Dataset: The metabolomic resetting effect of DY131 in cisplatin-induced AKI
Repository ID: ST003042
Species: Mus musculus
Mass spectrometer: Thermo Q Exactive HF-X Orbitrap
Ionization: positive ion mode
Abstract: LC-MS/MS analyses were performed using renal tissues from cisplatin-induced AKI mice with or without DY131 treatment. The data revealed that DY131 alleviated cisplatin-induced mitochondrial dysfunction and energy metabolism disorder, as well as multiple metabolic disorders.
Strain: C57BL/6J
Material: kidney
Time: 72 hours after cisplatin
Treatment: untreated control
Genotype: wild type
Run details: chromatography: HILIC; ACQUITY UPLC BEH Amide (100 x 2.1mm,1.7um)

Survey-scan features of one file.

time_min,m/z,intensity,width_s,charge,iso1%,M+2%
2.08,147.0,4.0e5,8,-,-,-
2.11,795.6,5.0e5,10,-,-,-
2.11,104.1,4.4e5,6,-,-,-
2.12,767.5,8.5e5,44,-,-,-
2.14,780.5,1.0e6,47,-,-,-
2.24,128.1,9.0e5,33,-,-,-
2.24,770.6,4.5e5,38,-,-,-
2.29,740.5,2.2e6,45,1,44,-
2.29,756.6,1.1e6,36,-,-,-
2.29,781.6,4.8e5,9,-,-,-
2.30,746.6,7.4e5,35,1,51,-
2.30,744.6,5.6e5,44,1,51,-
2.32,786.6,4.5e6,46,1,47,25
2.33,758.6,1.9e7,33,1,46,-
2.33,760.6,9.9e6,33,1,44,-
2.36,757.6,4.9e5,13,-,-,-
2.36,184.1,4.8e5,19,-,-,-
2.39,742.5,5.3e5,38,-,-,-
2.42,762.6,1.1e6,30,1,22,-
2.47,734.6,1.3e7,24,-,-,-
2.47,732.6,1.8e6,29,1,48,-
2.49,736.6,1.5e6,23,1,18,-
2.49,87.1,6.8e5,23,-,-,-
2.49,101.1,4.6e5,80,-,-,-
2.50,716.5,3.7e5,24,-,-,-
2.52,84.1,4.1e5,25,-,-,-
2.53,735.6,5.8e6,24,-,-,-
2.55,706.5,7.7e5,21,1,44,-
2.59,137.0,5.9e5,8,-,-,-
2.59,204.1,4.3e5,11,1,13,-
2.61,151.1,4.8e5,6,-,-,-
2.61,191.1,4.4e5,5,-,-,-
2.62,128.1,1.4e6,22,-,-,-
2.62,181.0,1.0e6,22,-,-,-
2.64,170.1,6.0e5,7,-,-,-
2.64,222.1,4.3e5,24,-,-,-
2.65,864.6,1.1e6,5,1,62,20
2.65,102.1,4.7e5,28,-,-,-
2.67,878.6,6.2e5,6,1,72,-
2.68,816.6,1.1e7,6,1,55,-
2.68,814.6,3.3e6,4,1,57,-
2.68,854.6,2.7e6,5,1,50,29
2.70,774.5,7.4e6,6,1,46,-
2.70,776.6,2.8e6,6,1,44,-
2.70,858.6,3.8e5,6,1,65,-
2.71,772.5,2.6e6,7,1,52,-
2.71,860.6,4.4e5,4,1,38,-
2.73,818.6,2.1e7,6,1,53,28
2.73,790.6,4.8e6,10,-,-,-
2.73,752.6,1.1e6,8,1,44,-
2.74,834.6,2.2e7,6,1,50,18
2.74,832.6,1.0e7,5,1,51,-
2.74,748.5,4.8e6,7,1,54,-
2.76,792.6,1.2e8,5,1,49,13
2.76,810.6,2.3e7,6,1,49,17
2.76,830.6,6.9e6,6,1,54,-
2.76,724.5,2.9e6,7,1,44,18
2.77,806.6,1.7e8,5,1,52,21
2.77,791.6,2.4e6,9,-,-,-
2.79,804.5,3.4e6,4,1,50,-
2.79,778.6,2.8e6,6,1,46,-
2.79,184.1,1.6e6,14,-,-,-
2.80,782.6,8.7e7,5,1,46,-
2.80,780.5,6.8e6,7,1,49,-
2.82,768.6,1.7e7,4,1,49,-
2.82,766.5,1.0e7,4,1,45,-
2.82,627.5,1.0e6,5,-,-,-
2.82,625.5,7.0e5,4,-,-,-
2.83,784.6,3.6e7,4,1,44,-
2.83,786.6,2.9e7,5,1,43,23
2.83,764.5,1.1e7,5,1,44,-
2.83,623.5,7.5e5,4,-,-,-
2.83,822.6,4.2e5,5,-,-,-
2.85,740.5,1.3e7,5,1,43,23
2.85,738.5,1.5e6,3,-,-,-
2.85,599.5,1.2e6,4,1,33,18
2.85,772.6,9.6e5,4,1,64,-
2.85,774.6,6.0e5,4,-,-,-
2.86,758.6,1.2e8,4,1,45,-
2.86,760.6,6.1e7,5,1,38,11
2.86,756.6,5.4e6,5,1,48,-
2.86,746.6,4.0e6,6,1,48,-
2.86,744.6,3.5e6,6,1,50,-
2.88,222.0,5.4e5,4,-,-,-
2.89,732.6,1.2e7,5,1,46,-
2.91,734.6,8.8e7,5,1,43,10
2.91,720.6,2.2e6,5,1,47,-
2.91,730.5,1.7e6,4,-,-,-
2.91,718.6,1.2e6,6,1,38,-
2.92,716.5,2.9e6,4,1,42,-
2.92,692.6,7.6e5,4,1,38,-
2.92,704.5,6.4e5,4,-,-,-
2.94,706.5,6.1e6,4,1,39,10
2.95,257.1,2.6e6,4,1,13,-
2.97,122.1,7.9e5,15,-,-,-
2.97,108.1,4.2e5,10,-,-,-
2.98,181.0,2.6e6,11,1,7,-
2.98,222.1,1.0e6,9,-,-,-
2.98,165.1,6.9e5,9,-,-,-
2.98,87.1,5.4e5,12,-,-,-
3.00,111.1,2.0e6,13,1,16,8
3.07,137.0,5.2e8,6,1,5,-
3.07,273.1,6.2e6,5,-,-,-
3.07,178.1,3.4e6,7,-,-,-
3.07,136.6,1.4e6,5,-,-,-
3.07,110.0,9.7e5,5,-,-,-
3.09,114.1,7.3e7,5,1,4,-
3.09,404.1,7.1e6,6,1,15,-
3.09,250.1,4.9e6,5,-,-,-
3.09,159.0,4.7e6,6,1,12,-
3.09,119.0,1.6e6,8,-,-,-
3.09,227.1,1.2e6,4,-,-,-
3.09,129.1,4.3e5,13,-,-,-
3.09,94.0,4.0e5,7,-,-,-
3.10,268.1,5.6e8,7,1,11,1
3.10,136.1,1.4e8,12,-,-,-
3.10,175.0,1.7e6,7,-,-,-
3.10,266.9,1.2e6,6,-,-,-
3.10,295.1,7.0e5,4,-,-,-
3.10,200.1,5.6e5,8,-,-,-
3.12,272.1,1.5e6,8,-,-,-
3.12,177.1,7.0e5,14,-,-,-
3.12,309.1,4.7e5,7,-,-,-
3.16,128.1,3.3e6,17,-,-,-
3.16,709.1,7.5e5,5,-,-,-
3.17,713.1,1.8e6,6,-,-,-
3.17,711.1,1.5e6,5,-,-,-
3.17,715.1,1.5e6,5,-,-,-
3.17,717.1,8.3e5,5,-,-,-
3.20,188.1,2.1e6,5,-,-,-
3.20,198.0,8.1e5,8,-,-,-
3.20,102.1,4.3e5,40,-,-,-
3.22,101.1,4.0e5,20,-,-,-
3.23,331.2,1.9e6,5,1,21,-
3.26,165.1,1.1e6,23,-,-,-
3.28,84.1,4.1e5,50,-,-,-
3.30,472.3,1.4e6,5,1,31,9
3.30,456.4,5.2e5,4,-,-,-
3.31,454.4,3.9e5,5,-,-,-
3.33,703.6,2.2e7,7,1,40,-
3.33,701.6,1.1e7,6,1,45,-
3.33,448.3,4.6e6,4,1,30,11
3.33,226.1,1.7e6,5,1,10,-
3.33,112.1,1.1e6,5,-,-,-
3.33,480.3,8.8e5,5,1,27,-
3.33,145.0,5.6e5,33,-,-,-
3.33,533.3,4.6e5,5,1,29,-
3.34,123.1,6.8e6,21,-,-,-
3.34,428.4,4.3e6,4,1,27,-
3.34,128.1,3.8e6,12,1,8,-
3.34,222.1,1.6e6,22,1,11,-
3.34,206.1,4.1e5,23,1,21,-
3.36,426.4,6.3e6,5,1,25,-
3.36,181.0,4.2e6,22,1,7,-
3.37,813.7,4.3e6,5,1,51,16
3.37,175.1,2.0e6,3,-,-,-
3.39,424.3,6.3e6,5,1,27,-
3.39,811.7,4.1e6,5,1,53,-
3.40,400.3,9.0e6,4,1,25,-
3.40,130.1,3.7e6,5,1,5,-
3.40,785.6,1.4e6,5,1,48,-
3.40,787.7,5.8e5,5,1,35,-
3.42,164.1,2.9e6,5,-,-,-
3.42,398.3,1.5e6,5,1,27,-
3.42,757.6,4.1e5,5,-,-,-
3.42,422.3,3.8e5,5,-,-,-
3.43,166.1,2.4e6,4,-,-,-
3.43,759.6,4.7e5,5,-,-,-
3.45,190.0,1.9e6,5,-,-,-
3.45,731.6,8.5e5,5,1,42,-
3.45,396.3,7.4e5,4,-,-,-
3.45,729.6,6.8e5,4,1,54,-
3.46,196.1,4.3e5,7,-,-,-
3.46,382.3,4.2e5,4,-,-,-
3.48,703.6,7.8e7,4,1,42,10
3.48,184.1,5.7e6,5,1,4,-
3.48,372.3,1.5e6,5,1,22,-
3.48,725.6,8.2e5,7,1,40,-
3.48,370.3,6.2e5,5,1,22,-
3.48,391.8,5.1e5,4,-,-,-
3.48,99.0,4.0e5,6,-,-,-
3.49,701.6,4.2e7,4,1,43,-
3.49,723.5,4.4e5,5,1,52,-
3.51,689.6,1.4e6,5,1,44,-
3.52,142.0,3.3e6,4,-,-,-
3.52,160.1,1.4e6,4,-,-,-
3.52,368.3,1.3e6,5,1,25,-
3.52,675.5,8.8e5,5,1,40,-
3.52,124.0,7.9e5,4,-,-,-
3.54,568.3,1.8e7,4,1,32,6
3.54,506.4,5.2e5,5,-,-,-
3.54,408.3,4.0e5,5,-,-,-
3.55,544.3,1.6e7,4,1,29,15
3.55,230.1,9.8e5,5,-,-,-
3.57,480.3,1.5e6,6,1,30,-
3.57,344.3,3.9e5,5,-,-,-
3.58,522.4,1.1e7,5,-,-,-
3.58,128.1,3.7e6,20,-,-,-
3.58,651.5,2.4e6,4,1,48,13
3.58,928.6,9.9e5,4,1,58,21
3.58,115.1,5.8e5,6,-,-,-
3.58,542.3,5.7e5,4,-,-,-
3.58,911.6,4.2e5,4,-,-,-
3.60,627.5,7.5e6,4,1,40,12
3.60,904.6,2.4e6,4,1,58,23
3.60,887.6,1.3e6,4,1,46,17
3.60,625.5,7.2e5,5,1,41,-
3.60,238.1,7.1e5,4,1,14,25
3.61,520.3,2.3e7,5,1,26,-
3.61,496.3,1.9e7,3,-,-,-
3.61,623.5,2.0e6,4,1,47,-
3.61,900.6,7.7e5,4,1,48,-
3.61,876.6,5.9e5,4,1,38,-
3.61,166.1,5.6e5,5,-,-,-
3.61,466.3,3.9e5,5,-,-,-
3.63,524.4,1.9e7,6,-,-,-
3.63,552.4,2.0e6,5,1,31,-
3.63,599.5,1.6e6,5,1,49,16
3.63,527.3,8.2e5,7,-,-,-
3.63,464.3,7.9e5,4,-,-,-
3.63,385.3,6.8e5,5,1,28,-
3.63,298.1,5.0e5,5,-,-,-
3.64,502.3,3.0e6,5,1,27,-
3.64,836.5,2.1e6,5,1,53,27
3.64,538.4,1.5e6,5,1,32,-
3.64,550.4,8.9e5,4,-,-,-
3.64,361.3,8.6e5,5,1,27,-
3.64,494.3,5.5e5,4,-,-,-
3.66,812.5,6.7e6,6,1,46,14
3.66,548.4,3.8e5,4,-,-,-
3.67,524.4,9.9e7,4,1,29,5
3.67,808.5,1.1e6,6,1,54,-
3.67,438.3,9.4e5,4,1,20,-
3.69,522.4,1.7e7,4,1,27,-
3.69,784.5,1.9e6,6,1,51,13
3.69,810.5,5.7e5,6,1,58,-
3.70,510.4,3.5e6,4,1,26,-
3.70,462.3,1.9e6,4,1,25,-
3.70,226.2,5.0e5,4,-,-,-
3.70,575.5,4.5e5,5,-,-,-
3.70,1019.7,3.8e5,3,1,47,-
3.72,520.3,1.3e7,4,1,27,-
3.72,533.3,9.2e5,4,-,-,-
3.72,442.4,5.4e5,4,-,-,-
3.73,496.3,1.9e8,4,1,27,4
3.73,991.7,3.1e6,4,1,50,18
3.73,518.3,1.6e6,5,1,32,-
3.73,496.1,9.3e5,4,-,-,-
3.73,534.3,6.9e5,5,-,-,-
3.73,788.5,6.8e5,6,1,50,-
3.73,104.1,6.1e5,13,-,-,-
3.73,478.3,5.2e5,11,-,-,-
3.73,790.6,4.3e5,6,-,-,-
3.75,508.4,1.8e6,4,1,26,-
3.75,494.3,1.1e6,4,-,-,-
3.76,146.1,3.3e6,5,1,6,9
3.76,502.3,1.8e6,5,-,-,-
3.76,440.3,4.2e5,4,-,-,-
3.78,480.3,2.5e6,5,1,26,-
3.78,416.3,6.6e5,5,-,-,-
3.79,482.4,1.5e7,5,1,25,-
3.79,468.3,4.6e5,5,-,-,-
3.82,454.3,3.7e6,4,1,22,-
3.88,288.2,3.9e5,4,-,-,-
3.88,526.4,3.8e5,4,1,28,-
3.88,298.2,3.7e5,4,-,-,-
3.90,136.1,2.9e7,34,-,-,-
3.90,275.1,1.0e6,5,-,-,-
3.90,111.1,8.5e5,13,-,-,-
3.91,129.1,5.2e5,5,-,-,-
3.96,137.0,1.9e8,5,1,6,-
3.96,269.1,3.0e7,5,1,11,-
3.96,537.2,8.0e6,5,1,23,5
3.96,404.1,3.0e6,6,1,16,-
3.96,178.1,1.4e6,5,1,8,-
3.96,110.0,8.8e5,4,-,-,-
3.96,327.1,4.9e5,5,-,-,-
3.96,380.1,4.7e5,6,-,-,-
3.97,806.6,6.0e5,5,1,60,-
3.97,792.6,4.7e5,7,1,48,-
4.00,291.1,1.4e6,11,1,11,-
4.00,307.0,1.3e6,11,-,-,-
4.00,559.1,6.8e5,9,1,29,-
4.00,130.1,6.8e5,6,-,-,-
4.00,141.1,4.6e5,21,-,-,-
4.00,199.1,4.2e5,5,-,-,-
4.02,240.1,2.2e6,4,1,15,-
4.05,158.1,4.4e5,9,-,-,-
4.14,146.0,4.8e6,9,1,5,4
4.18,260.2,1.1e6,4,1,12,2
4.19,152.1,3.4e6,5,-,-,-
4.19,174.0,4.8e5,4,-,-,-
4.21,158.1,5.6e5,12,-,-,-
4.27,134.0,6.6e5,9,-,-,-
4.28,144.1,6.5e5,28,-,-,-
4.33,316.2,4.0e6,5,1,18,-
4.35,112.1,7.6e6,28,1,4,-
4.35,244.1,7.5e5,5,-,-,-
4.35,546.3,5.5e5,5,1,34,-
4.39,361.3,9.3e5,6,1,27,23
4.42,122.1,6.2e5,17,-,-,-
4.44,127.1,3.7e6,10,-,-,-
4.44,806.6,5.4e5,3,1,47,-
4.44,223.1,3.9e5,24,-,-,-
4.44,792.6,3.8e5,3,-,-,-
4.46,130.1,9.1e5,5,1,8,-
4.46,526.3,8.8e5,5,1,26,-
4.47,246.2,3.4e6,4,1,12,1
4.47,74.1,8.0e5,4,-,-,-
4.49,99.1,9.2e5,19,-,-,-
4.49,139.1,4.7e5,6,-,-,-
4.55,104.1,1.2e6,6,-,-,-
4.55,583.3,7.7e5,4,1,27,-
4.55,341.3,5.4e5,4,1,18,-
4.55,601.3,4.5e5,4,1,29,-
4.63,90.1,4.5e5,6,-,-,-
4.64,89.0,1.6e6,11,-,-,-
4.71,232.2,5.8e6,4,1,11,-
4.74,166.1,1.3e7,6,1,8,-
4.74,120.1,7.9e6,6,1,8,-
4.74,103.1,6.8e5,5,-,-,-
4.75,288.2,4.7e5,4,-,-,-
4.75,74.1,3.9e5,4,-,-,-
4.75,155.0,3.7e5,4,-,-,-
4.77,152.1,1.3e7,4,1,4,-
4.77,158.1,8.4e6,5,1,7,-
4.77,284.1,7.0e6,4,1,10,1
4.77,188.1,1.6e6,5,1,12,-
4.77,205.1,1.4e6,5,-,-,-
4.77,99.1,5.9e5,4,-,-,-
4.77,193.0,5.1e5,9,1,10,-
4.77,100.1,5.1e5,24,-,-,-
4.79,86.1,3.1e6,3,-,-,-
4.79,306.1,8.3e5,5,-,-,-
4.79,322.1,6.6e5,5,1,11,-
4.79,130.1,5.9e5,4,-,-,-
4.80,132.1,2.2e7,5,1,5,-
4.80,220.1,8.6e5,5,-,-,-
4.82,135.1,1.8e6,5,-,-,-
4.85,207.2,6.9e6,4,1,10,-
4.86,104.1,4.2e8,6,1,5,-
4.88,103.8,1.1e6,4,-,-,-
4.88,104.4,1.0e6,4,-,-,-
4.88,247.2,7.3e5,5,-,-,-
4.89,221.2,1.7e7,4,1,10,-
4.91,118.1,9.7e7,5,1,5,-
4.91,235.2,2.3e6,4,-,-,-
4.91,144.1,1.5e6,5,-,-,-
4.91,140.1,1.0e6,5,-,-,-
4.91,127.1,7.9e5,4,-,-,-
4.91,257.1,5.7e5,5,-,-,-
4.91,156.0,5.5e5,6,-,-,-
4.94,199.1,4.0e5,6,-,-,-
4.98,132.1,1.3e7,6,-,-,-
4.98,86.1,3.1e6,6,-,-,-
5.00,116.1,3.5e6,4,1,10,-
5.00,98.1,9.7e5,4,-,-,-
5.05,218.1,5.9e6,4,1,9,-
5.05,181.0,4.6e6,22,-,-,-
5.05,165.1,1.3e6,23,-,-,-
5.06,130.1,1.1e6,19,1,6,-
5.08,136.1,4.5e6,15,-,-,-
5.08,282.1,1.5e6,4,1,13,-
5.11,206.1,3.9e5,21,-,-,-
5.12,138.1,2.0e7,4,1,7,-
5.12,222.1,1.5e6,22,-,-,-
5.15,150.1,9.1e6,6,1,5,4
5.15,133.0,1.7e6,6,1,4,4
5.15,260.1,1.2e6,4,1,13,3
5.22,148.1,5.7e5,4,-,-,-
5.22,203.1,4.6e5,4,-,-,-
5.23,162.1,7.9e6,6,1,6,-
5.23,116.1,5.3e5,9,-,-,-
5.23,84.0,5.0e5,5,-,-,-
5.25,120.1,4.1e7,11,1,5,-
5.25,102.1,5.2e6,12,1,5,-
5.26,176.2,4.9e5,4,-,-,-
5.29,126.0,2.3e8,5,1,2,5
5.29,167.0,2.4e7,5,1,3,4
5.29,251.0,1.7e7,4,1,4,7
5.29,137.1,1.1e7,5,1,14,-
5.29,143.0,4.4e6,5,-,-,-
5.29,501.1,3.2e6,4,1,13,13
5.29,626.1,2.2e6,4,1,17,26
5.29,108.0,1.9e6,5,-,-,-
5.29,376.0,1.8e6,4,-,-,-
5.29,276.1,1.3e6,4,1,9,-
5.29,751.1,9.6e5,4,1,27,25
5.29,876.1,8.6e5,4,1,38,-
5.29,878.1,4.2e5,4,-,-,-
5.29,518.1,3.9e5,4,-,-,-
5.31,113.0,1.3e6,5,-,-,-
5.31,187.0,1.3e6,4,-,-,-
5.31,246.0,4.3e5,7,-,-,-
5.32,226.1,1.4e6,4,1,12,-
5.34,106.1,3.9e5,5,-,-,-
5.35,395.0,4.9e5,6,1,26,-
5.37,271.2,6.7e5,6,1,17,-
5.37,212.1,5.5e5,4,-,-,-
5.37,111.1,3.8e5,15,-,-,-
